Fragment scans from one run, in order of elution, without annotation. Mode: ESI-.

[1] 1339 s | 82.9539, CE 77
66.9588 (18), 82.9539 (100)

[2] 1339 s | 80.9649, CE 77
52.9713 (2), 53.0147 (2), 63.9619 (2), 80.9650 (100)

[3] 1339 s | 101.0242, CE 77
56.9954 (100), 60.9927 (69), 61.9879 (4), 71.0108 (3)

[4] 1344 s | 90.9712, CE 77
59.0134 (2), 59.9668 (1), 74.9904 (2), 75.9619 (1), 90.9712 (100)

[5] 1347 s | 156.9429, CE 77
90.9712 (100)

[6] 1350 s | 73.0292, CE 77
55.6625 (6), 56.7170 (7), 57.9929 (6), 58.9335 (7), 67.0914 (8), 67.4927 (7), 73.0292 (100)

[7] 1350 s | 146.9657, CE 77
61.9880 (100), 62.9852 (2), 101.9238 (7)

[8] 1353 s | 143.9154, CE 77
56.9954 (21), 60.9927 (7), 76.9911 (3), 80.9167 (2), 99.9257 (100), 100.9258 (13), 100.9854 (2), 143.9153 (5)

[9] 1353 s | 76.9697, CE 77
57.7794 (1), 59.5167 (1), 59.9669 (11), 63.7742 (1), 74.9936 (2), 76.9698 (100)

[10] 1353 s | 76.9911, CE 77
59.9669 (46), 64.9430 (5), 74.9938 (6), 76.9911 (100)

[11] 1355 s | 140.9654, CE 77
56.9953 (4), 60.9928 (2), 74.9935 (100), 75.9943 (13), 78.9186 (12), 97.9311 (16)

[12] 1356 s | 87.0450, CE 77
57.0545 (10), 62.1430 (11), 66.6810 (12), 66.7592 (10), 87.0450 (100)

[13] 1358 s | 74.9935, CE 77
73.9255 (1), 74.0244 (2), 74.9935 (100)

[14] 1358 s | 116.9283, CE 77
60.9927 (13), 72.9694 (4), 73.0292 (4), 99.9257 (82), 100.9257 (10), 116.9284 (100)

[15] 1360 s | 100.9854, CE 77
56.9953 (100), 60.9927 (69), 61.9880 (4), 100.9857 (2)

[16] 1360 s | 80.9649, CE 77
50.9289 (2), 61.9880 (3), 80.9650 (100)

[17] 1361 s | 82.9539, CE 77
66.9589 (17), 80.9590 (1), 82.9539 (100)

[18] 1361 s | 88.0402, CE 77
52.7213 (13), 54.7133 (16), 59.0134 (36), 88.0402 (100)

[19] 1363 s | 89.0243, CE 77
59.0134 (7), 79.9637 (8), 89.0243 (100)

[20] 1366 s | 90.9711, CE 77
59.0134 (2), 59.9669 (1), 74.9904 (3), 75.9620 (1), 90.9712 (100)

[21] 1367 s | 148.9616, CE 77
60.9456 (3), 74.9936 (84), 75.9942 (14), 79.9571 (9), 81.0952 (3), 148.9616 (100)

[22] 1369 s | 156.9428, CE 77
90.9712 (100), 156.9424 (2)

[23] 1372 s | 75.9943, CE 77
59.9669 (53), 73.8775 (6), 75.9943 (100)

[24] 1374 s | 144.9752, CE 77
56.9954 (28), 60.9927 (8), 99.9256 (100), 100.9257 (16), 100.9853 (3), 101.9241 (4)

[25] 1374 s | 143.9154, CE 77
56.9954 (23), 60.9927 (8), 76.9910 (5), 80.9165 (3), 99.9257 (100), 100.9257 (13), 100.9855 (2), 143.9153 (4)

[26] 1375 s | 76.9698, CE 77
59.9669 (10), 74.9933 (2), 76.9697 (100)

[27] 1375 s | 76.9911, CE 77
59.9669 (41), 59.9848 (5), 65.9611 (5), 66.3909 (4), 76.9910 (100)

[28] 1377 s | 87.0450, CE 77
82.8821 (9), 83.9776 (10), 87.0450 (100)

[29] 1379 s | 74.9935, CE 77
57.9930 (1), 61.8866 (1), 74.9935 (100)

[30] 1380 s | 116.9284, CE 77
60.9927 (14), 72.9694 (4), 73.0291 (4), 99.9257 (81), 100.9258 (10), 116.9284 (100)

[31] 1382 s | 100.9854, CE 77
56.9953 (100), 60.9927 (66), 61.9880 (3), 71.0112 (2), 100.9856 (2)

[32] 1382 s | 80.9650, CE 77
61.9294 (2), 61.9880 (3), 80.9650 (100)

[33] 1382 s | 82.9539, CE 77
66.9589 (16), 82.9539 (100)

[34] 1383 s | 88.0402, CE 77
59.0133 (31), 88.0403 (100)

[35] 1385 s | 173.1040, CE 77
76.9697 (15), 90.9712 (54), 92.0670 (3), 94.9806 (4), 131.0823 (100), 132.0858 (6), 132.9842 (5), 154.9474 (49), 154.9595 (7), 155.9467 (5)

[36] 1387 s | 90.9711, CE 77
59.0133 (2), 59.9669 (1), 65.0140 (1), 74.9905 (2), 90.9712 (100)

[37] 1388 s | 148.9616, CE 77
50.9328 (3), 65.9981 (4), 67.0298 (3), 74.9935 (100), 75.9942 (12), 92.0646 (6), 134.8641 (4), 148.9617 (97)

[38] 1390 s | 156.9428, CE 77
90.9712 (100)

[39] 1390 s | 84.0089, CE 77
55.9885 (6), 66.9588 (100), 68.9559 (51), 76.0585 (7)

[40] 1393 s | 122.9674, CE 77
56.9953 (41), 59.9848 (100), 60.9927 (15), 61.9878 (14), 80.9649 (14), 87.9251 (15), 94.0298 (19), 98.8791 (11), 109.0167 (14)

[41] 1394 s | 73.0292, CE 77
57.9930 (6), 58.2838 (5), 65.3921 (5), 73.0292 (100)

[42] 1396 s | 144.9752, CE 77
56.9954 (31), 60.9927 (9), 99.9257 (100), 100.9258 (15), 100.9854 (2), 101.9241 (5)

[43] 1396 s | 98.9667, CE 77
58.0294 (18), 60.0085 (14), 60.9927 (46), 65.8935 (10), 80.9631 (18), 81.9529 (100), 98.9637 (44)

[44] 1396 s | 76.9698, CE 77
53.4943 (1), 54.7925 (1), 56.5924 (2), 59.9669 (8), 59.9848 (3), 64.4376 (1), 65.4473 (1), 74.2612 (1), 74.9940 (2), 76.9698 (100)

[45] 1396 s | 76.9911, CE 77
54.0578 (5), 54.6029 (4), 59.9669 (37), 59.9850 (8), 63.6983 (5), 68.8577 (5), 74.9934 (5), 76.9910 (100)

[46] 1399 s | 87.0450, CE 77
53.4179 (7), 55.4466 (8), 87.0449 (100)

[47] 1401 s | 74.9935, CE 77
57.9930 (1), 62.9242 (1), 74.9935 (100)

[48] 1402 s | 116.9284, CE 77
60.9927 (16), 72.9693 (4), 73.0292 (5), 99.9257 (83), 100.9258 (11), 116.9284 (100)

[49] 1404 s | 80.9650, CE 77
63.9621 (2), 80.9650 (100)

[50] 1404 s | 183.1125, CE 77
75.9944 (4), 76.9909 (4), 138.0933 (100)

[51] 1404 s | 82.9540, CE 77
66.9589 (17), 82.9540 (100)

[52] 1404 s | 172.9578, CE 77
131.0824 (100), 132.0862 (6), 154.9474 (4)

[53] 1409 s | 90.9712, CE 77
59.0134 (1), 59.9669 (1), 65.0142 (1), 72.9930 (1), 74.9905 (2), 75.9620 (1), 90.9712 (100)

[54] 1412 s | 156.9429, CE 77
90.9712 (100)

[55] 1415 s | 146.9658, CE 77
61.9880 (100), 87.0083 (2), 101.9239 (5)

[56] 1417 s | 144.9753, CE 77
56.9954 (34), 60.9927 (9), 99.9257 (100), 100.9257 (17), 100.9855 (3), 101.9239 (4)

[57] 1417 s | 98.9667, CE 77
58.0295 (21), 60.9927 (68), 74.9327 (16), 80.9630 (26), 81.9530 (100), 98.9641 (45)

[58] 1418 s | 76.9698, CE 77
59.8567 (1), 59.9669 (10), 59.9848 (4), 76.9698 (100)

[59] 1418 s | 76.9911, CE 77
50.6517 (5), 51.3214 (5), 54.5652 (4), 59.9668 (23), 59.9850 (8), 67.1512 (5), 70.0100 (5), 76.9911 (100)

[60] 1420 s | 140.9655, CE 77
56.9952 (4), 74.9935 (100), 75.9944 (15), 78.9186 (8), 97.9311 (11)

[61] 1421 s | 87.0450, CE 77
50.6927 (6), 56.1488 (7), 56.5707 (7), 62.4986 (6), 63.3042 (8), 67.0470 (8), 70.5968 (9), 87.0451 (100)

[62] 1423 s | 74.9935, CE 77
74.0245 (3), 74.9935 (100)

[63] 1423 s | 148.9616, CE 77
74.9935 (91), 75.9943 (15), 98.9664 (3), 148.9617 (100)

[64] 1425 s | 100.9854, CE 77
56.9954 (100), 60.9927 (71), 61.9880 (4), 71.0112 (2)

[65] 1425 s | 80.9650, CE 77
61.9878 (3), 80.9650 (100)

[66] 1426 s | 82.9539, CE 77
50.9000 (1), 65.9980 (1), 66.9589 (15), 82.9539 (100)

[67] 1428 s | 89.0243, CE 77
59.0133 (14), 79.8713 (7), 89.0243 (100)

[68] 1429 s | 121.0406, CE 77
61.9879 (21), 94.0295 (18), 94.9929 (100), 121.0407 (24)

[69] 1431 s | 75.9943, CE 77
54.2150 (5), 59.9669 (39), 59.9849 (8), 64.7233 (6), 74.1802 (6), 75.9943 (100)

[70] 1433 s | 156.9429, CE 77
90.9712 (100)

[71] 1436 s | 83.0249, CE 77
53.9639 (7), 66.9589 (100), 83.0248 (78)

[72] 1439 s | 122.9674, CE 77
56.9952 (47), 59.9849 (100), 60.9927 (15), 61.9879 (15), 79.9574 (11), 81.0454 (14), 87.9255 (19), 94.0293 (17), 94.9924 (11)

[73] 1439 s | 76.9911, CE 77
55.7575 (4), 59.9668 (35), 59.9849 (10), 76.9911 (100)

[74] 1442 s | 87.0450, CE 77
61.9612 (6), 65.0510 (7), 87.0450 (100)

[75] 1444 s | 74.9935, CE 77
57.9931 (1), 74.9935 (100)

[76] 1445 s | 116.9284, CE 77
60.9927 (16), 72.9695 (4), 73.0292 (5), 99.9257 (85), 100.9258 (10), 116.9284 (100)

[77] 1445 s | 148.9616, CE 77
65.0142 (4), 65.9982 (3), 74.9935 (95), 75.9943 (13), 90.9713 (6), 148.9617 (100)

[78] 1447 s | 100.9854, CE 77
56.9954 (100), 60.9927 (66), 61.9879 (3), 100.9855 (3)

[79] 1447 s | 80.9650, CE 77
61.9880 (4), 80.9650 (100)

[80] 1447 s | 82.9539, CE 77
65.0141 (2), 65.9982 (1), 66.9589 (17), 82.9540 (100)

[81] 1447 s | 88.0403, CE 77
59.0134 (28), 88.0404 (100)

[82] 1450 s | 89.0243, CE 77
51.0366 (7), 59.0134 (15), 89.0243 (100)

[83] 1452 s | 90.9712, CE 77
59.0134 (2), 59.9669 (1), 65.0141 (2), 74.9904 (2), 75.9621 (1), 90.9712 (100)

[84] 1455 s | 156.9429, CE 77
90.9712 (100)

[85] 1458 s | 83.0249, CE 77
51.9446 (5), 65.0143 (8), 65.9983 (8), 66.9589 (100), 83.0249 (95)

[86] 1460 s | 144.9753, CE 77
56.9954 (46), 60.9927 (15), 99.9257 (100), 100.9257 (14), 100.9855 (5), 101.0604 (3), 101.9239 (5)

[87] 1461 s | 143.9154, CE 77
56.9954 (38), 60.9928 (10), 76.9911 (8), 80.9167 (5), 99.9257 (100), 100.9257 (10), 100.9854 (4), 101.0603 (2), 143.9160 (5)

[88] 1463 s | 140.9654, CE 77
56.9953 (5), 74.9935 (100), 75.9943 (16), 78.9187 (7), 97.9312 (7)

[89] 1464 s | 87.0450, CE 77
54.0224 (6), 87.0449 (100)

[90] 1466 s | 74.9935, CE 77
57.9931 (1), 74.9935 (100)

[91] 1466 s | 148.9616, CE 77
65.9980 (3), 74.9935 (87), 75.9942 (12), 92.0643 (3), 148.9617 (100)

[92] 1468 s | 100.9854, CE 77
56.9954 (100), 60.9927 (67), 71.0113 (2)

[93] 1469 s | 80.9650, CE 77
61.9879 (3), 65.0139 (3), 65.9977 (2), 80.9650 (100)

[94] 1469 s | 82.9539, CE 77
65.0141 (4), 66.0095 (2), 66.9588 (15), 82.9539 (100)

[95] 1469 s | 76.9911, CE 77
53.5514 (4), 59.3899 (5), 59.9669 (35), 59.9849 (30), 65.5777 (4), 74.9934 (6), 76.9911 (100)

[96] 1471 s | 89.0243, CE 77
59.0134 (11), 80.6810 (8), 84.2059 (7), 87.3937 (8), 89.0243 (100)

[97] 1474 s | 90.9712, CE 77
59.0134 (2), 65.0141 (2), 65.0752 (1), 74.9904 (3), 75.9620 (1), 90.9712 (100)

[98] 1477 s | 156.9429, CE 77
90.9712 (100), 156.9428 (2)

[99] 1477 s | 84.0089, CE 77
65.0140 (15), 65.9980 (11), 66.9589 (100), 68.9560 (62)

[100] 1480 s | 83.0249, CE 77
65.0141 (10), 65.9980 (6), 66.9588 (66), 83.0249 (100)

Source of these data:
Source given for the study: Mus musculus
Instrument: Thermo Q Exactive Orbitrap
Study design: Germ-free NOD mice were colonized with stool microbiota from human trial participants who did or did not respond to short-chain fatty acid biotherapy. Stool metabolomes of the pups were compared between mice receiving responder and non-responder microbiota.
This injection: chromatography: HILIC; Merck SeQuant ZIC-pHILIC (150 x 2.1mm,5um); material: Feces
Title: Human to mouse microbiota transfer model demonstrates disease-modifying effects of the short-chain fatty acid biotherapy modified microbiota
